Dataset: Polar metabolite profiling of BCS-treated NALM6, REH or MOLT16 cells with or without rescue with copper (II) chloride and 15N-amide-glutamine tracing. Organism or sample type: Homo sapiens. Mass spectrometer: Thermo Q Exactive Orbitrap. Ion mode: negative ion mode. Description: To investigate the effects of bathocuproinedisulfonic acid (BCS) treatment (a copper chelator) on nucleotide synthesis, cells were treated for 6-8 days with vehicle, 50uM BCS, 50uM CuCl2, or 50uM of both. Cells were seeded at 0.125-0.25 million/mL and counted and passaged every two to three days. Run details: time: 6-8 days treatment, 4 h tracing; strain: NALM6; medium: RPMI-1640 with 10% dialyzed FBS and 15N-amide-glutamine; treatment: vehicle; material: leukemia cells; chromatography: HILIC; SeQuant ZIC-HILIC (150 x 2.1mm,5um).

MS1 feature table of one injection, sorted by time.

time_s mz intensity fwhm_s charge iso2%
306 242.005 1.1e6 6 - -
308 257.952 2.5e6 7 - -
308 147.016 2.1e6 7 - -
308 258.016 1.7e6 7 - -
309 310.978 1.7e6 7 - -
309 230.996 1.7e6 15 - -
309 246.970 1.3e6 7 - -
310 286.972 1.8e6 5 - -
311 263.972 1.6e6 22 - -
312 218.991 2.5e6 17 - -
312 198.015 2.3e6 10 - -
312 259.095 1.8e6 38 - -
312 151.995 1.7e6 9 - -
312 244.007 1.7e6 4 - -
312 246.006 1.1e6 6 - -
313 231.999 4.5e5 7 - -
315 233.978 2.1e6 6 - -
315 307.129 1.9e6 22 - -
315 351.012 1.7e6 9 - -
315 427.941 1.4e6 7 - -
316 229.999 2.5e6 9 - -
316 247.978 2.2e6 9 - -
316 167.989 1.4e6 6 - -
318 261.222 1.2e6 36 - -
318 309.994 1.6e6 4 - -
318 78.906 1.5e6 7 - -
318 259.872 1.4e6 16 - -
319 138.944 2.3e6 28 - -
319 263.972 1.7e6 7 - -
319 259.868 1.5e6 16 - -
319 274.001 1.5e6 7 - -
321 395.758 1.4e6 7 - -
321 88.107 2.6e6 16 - -
321 242.005 1.7e6 6 - -
321 243.991 1.4e6 4 - -
322 138.970 2.5e6 38 - -
324 259.966 1.6e6 10 - -
324 275.014 1.3e6 4 - -
325 258.187 8.2e5 67 - -
325 306.843 2.2e6 22 - -
